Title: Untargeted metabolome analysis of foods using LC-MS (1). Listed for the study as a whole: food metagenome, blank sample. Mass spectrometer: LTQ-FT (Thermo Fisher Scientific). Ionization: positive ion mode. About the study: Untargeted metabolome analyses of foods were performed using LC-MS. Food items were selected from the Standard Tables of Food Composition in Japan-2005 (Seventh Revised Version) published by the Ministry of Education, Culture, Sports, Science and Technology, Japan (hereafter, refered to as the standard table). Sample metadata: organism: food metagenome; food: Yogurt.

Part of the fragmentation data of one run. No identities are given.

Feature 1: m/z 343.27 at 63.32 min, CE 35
325.244 100
312.185 3
269.195 3
307.327 3
326.210 2

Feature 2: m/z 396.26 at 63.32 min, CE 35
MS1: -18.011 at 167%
378.194 100
389.719 57
384.235 24
379.349 24
336.951 22
387.200 18
361.315 17
325.164 12
132.943 11
295.166 11
360.346 9
372.779 8
146.987 8
251.062 6
338.316 6
335.980 5
168.994 5
258.099 4
157.117 4
333.228 4
317.212 4
296.063 3

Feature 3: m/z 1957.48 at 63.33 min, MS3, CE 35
1952.263 100
1913.839 50
1936.525 37
1940.497 35
1949.749 32
1948.872 23
1865.449 20
1929.097 18
1895.837 17
1944.036 15
1829.347 14
1233.158 13
1906.592 11
1923.583 10
1946.375 10
1904.822 10
1930.778 8
1938.259 8
1767.757 8
1939.842 7
568.077 7
1950.862 7
1649.608 5
1769.450 5
1921.037 5
1892.735 5
1888.632 5
1946.989 5

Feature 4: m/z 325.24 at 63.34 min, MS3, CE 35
307.205 100
247.211 62
225.165 19
169.182 18
289.361 16
134.677 11
194.963 8
227.294 8
141.088 7
305.309 7
121.075 7
136.993 7
296.981 7
229.164 7
177.039 7
145.054 6
183.006 6
179.084 6
159.130 6
109.137 5
146.734 5
239.019 5
223.144 5
211.093 4
110.858 4
248.655 4
267.404 4
266.086 3

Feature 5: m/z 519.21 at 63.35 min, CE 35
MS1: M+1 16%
501.294 100
459.010 72
482.055 49
470.050 49
483.691 47
290.286 40
473.968 40
225.134 39
453.226 37
317.747 34
192.966 32
234.055 30
244.004 28
283.011 27
484.697 25
368.337 21
403.127 20
478.211 17
474.943 16
477.297 13

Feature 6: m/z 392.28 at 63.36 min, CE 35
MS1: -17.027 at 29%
279.985 100
261.049 71
148.968 66
343.104 61
279.193 51
166.936 47
150.009 41
167.994 41
374.187 39
356.987 27
339.247 26
332.104 24
151.033 22
219.194 20
187.174 18
161.173 18
318.244 17
261.986 17
299.307 17
321.330 15
134.922 14
119.077 14
124.943 13
324.957 12
200.936 11
204.988 9
246.921 9
191.004 9

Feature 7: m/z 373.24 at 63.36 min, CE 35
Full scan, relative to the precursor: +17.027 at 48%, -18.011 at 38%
355.253 100
337.292 9
309.289 9
315.153 8
299.240 8
313.098 8
279.101 7
261.205 7
339.969 7
205.257 7
339.004 7
270.051 7
281.144 6
185.068 5
331.844 5
285.040 4
337.960 4
227.166 4
370.758 4
312.305 4
210.908 4
301.238 3
123.017 3
286.127 3
219.266 3
344.344 3
327.372 3
198.873 3

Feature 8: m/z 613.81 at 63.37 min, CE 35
595.344 100
526.048 44
581.502 36
443.324 30
507.234 30
252.125 28
353.155 27
534.581 25
493.255 24
553.443 24
272.065 24
411.294 20
568.675 18
578.201 17
498.831 15
275.980 15
482.680 14
459.315 11
267.170 11
394.420 11
567.659 10
525.257 10
516.998 9
437.377 9
478.908 9
494.480 9

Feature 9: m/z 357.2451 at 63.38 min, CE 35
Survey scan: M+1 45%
341.222 100
323.103 6
342.016 6
310.152 4
324.038 3
321.265 3
299.264 2
207.992 2

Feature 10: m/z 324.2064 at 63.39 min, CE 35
268.204 100
212.141 4

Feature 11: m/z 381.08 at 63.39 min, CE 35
363.309 100
323.018 45
281.187 31
314.349 29
307.107 23
278.061 21
372.338 16
196.976 13
353.161 12
299.922 12
265.971 12
320.830 12
293.114 11
318.809 11
352.357 11
250.957 10
207.211 8
295.293 8
267.152 8
257.892 8
345.220 8
250.149 8
209.213 5
351.392 5
201.225 5
237.219 5
259.134 4
292.316 4

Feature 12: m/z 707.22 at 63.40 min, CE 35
365.187 100
689.234 19
421.045 15
649.891 12
690.279 11
660.670 11
286.090 8
224.977 4
346.951 3
563.123 3
544.668 3

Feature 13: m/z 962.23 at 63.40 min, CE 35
857.924 100
960.721 92
725.234 88
719.114 74
947.843 69
933.984 64
944.481 63
811.309 47
661.313 43
659.938 12
787.596 10

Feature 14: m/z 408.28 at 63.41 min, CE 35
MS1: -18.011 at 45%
391.220 100
390.411 41
341.293 22
345.133 20
398.753 16
399.386 15
332.339 12
279.314 11
377.317 11
372.437 10
197.120 10
127.100 9
238.219 7
165.069 6
241.011 6
266.937 6
221.047 6
227.092 5
283.325 5
193.167 3

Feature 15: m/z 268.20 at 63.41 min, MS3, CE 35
212.067 100
252.139 8

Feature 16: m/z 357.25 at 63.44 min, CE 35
339.185 100
321.316 7
345.823 5
214.766 3

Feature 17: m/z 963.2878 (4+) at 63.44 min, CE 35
1929.723 100
1994.382 93
1936.066 93
1986.994 59
1995.654 48
1137.296 40
919.406 37
1946.884 30
1207.187 30
1950.875 27
933.968 22
1981.149 21
1991.520 19
1059.628 19
1956.122 14
1944.653 13
1899.082 13
1147.321 11
1963.200 10
1973.926 9
822.063 9
1975.777 9
1834.314 9
1094.915 8
1968.256 8
1074.406 7
1927.972 7
1096.028 7

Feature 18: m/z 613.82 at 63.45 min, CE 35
578.061 100
595.889 55
576.191 49
572.974 42
591.478 40
409.251 35
595.024 33
555.107 31
382.037 31
413.477 27
553.941 25
411.102 25
511.569 23
287.238 23
403.676 21
483.989 21
598.253 20
525.320 17
568.316 17
586.366 16
160.050 15
311.079 10
499.346 9
294.963 9
467.679 8

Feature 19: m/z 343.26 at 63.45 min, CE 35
325.267 100
307.293 4
334.078 4

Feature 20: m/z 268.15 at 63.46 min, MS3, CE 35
212.059 100
252.225 8
184.128 2

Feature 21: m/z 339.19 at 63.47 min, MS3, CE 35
321.354 100
303.330 12
245.235 6
311.202 5
243.286 4
285.217 3
163.220 3
268.910 3
297.284 3
261.235 2
254.892 2
184.798 2
189.426 2

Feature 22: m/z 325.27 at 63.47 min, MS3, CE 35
307.375 100
247.189 19
289.305 9
225.478 8
155.074 8
171.087 7
143.023 7
297.285 7
211.242 7
227.284 6
119.045 6
129.027 5
201.086 5
163.128 4
197.256 4
283.128 4
117.033 4
140.694 4
284.176 4
202.879 3
165.192 3
127.116 3
269.371 3
237.338 3
150.943 2
183.262 2
181.169 2
161.003 2

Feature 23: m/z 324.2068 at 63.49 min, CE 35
268.163 100
212.255 3

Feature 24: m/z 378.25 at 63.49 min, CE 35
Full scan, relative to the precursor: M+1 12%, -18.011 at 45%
361.012 100
360.096 84
342.723 59
284.135 20
369.881 16
144.853 14
161.030 12
305.222 11
169.092 11
223.093 10
328.876 9
213.067 9
133.028 8
111.112 7
287.035 7
124.915 7
260.803 7
277.859 5
279.037 5
171.197 5
195.979 5
207.037 5
191.068 5
330.001 4
283.171 4
195.116 4
150.868 4
311.012 3

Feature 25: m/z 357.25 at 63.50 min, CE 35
339.271 100
321.382 10
263.332 4
205.200 2

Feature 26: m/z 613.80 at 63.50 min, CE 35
572.130 100
593.038 84
253.203 78
555.163 39

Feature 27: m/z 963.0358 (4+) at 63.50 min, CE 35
1995.245 100
1917.302 77
1946.975 49
1967.852 44
1975.236 29
1972.148 27
1932.614 23
1894.489 23
1913.512 21
1207.239 16
1991.303 13
1958.154 13
919.627 13
1942.703 12
1964.160 11
1974.343 9
1079.327 8
874.837 8
933.877 8
1962.225 7
1940.995 7
1870.617 7
1841.555 6
1036.932 6
1956.228 6
927.309 5
1829.841 4
984.470 4

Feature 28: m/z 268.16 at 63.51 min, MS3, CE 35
212.062 100
252.218 7

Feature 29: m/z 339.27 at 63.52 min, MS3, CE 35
321.326 100
185.108 10
196.859 10
201.230 5
269.385 5
203.032 5
243.092 4
155.126 4
311.430 4
212.953 3
229.047 3
293.287 2
215.113 2
267.267 2

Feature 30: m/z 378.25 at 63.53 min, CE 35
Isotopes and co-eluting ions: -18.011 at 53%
361.087 100
360.281 70
183.223 50
186.122 38
193.096 37
289.142 34
145.041 33
110.879 32
300.703 31
325.061 31
336.877 30
368.816 29
136.902 29
332.333 21
290.041 21
225.055 19
326.830 18
291.298 18
369.825 18
214.112 17
204.948 16
329.210 14
123.108 10
342.763 7
232.776 7
258.885 6
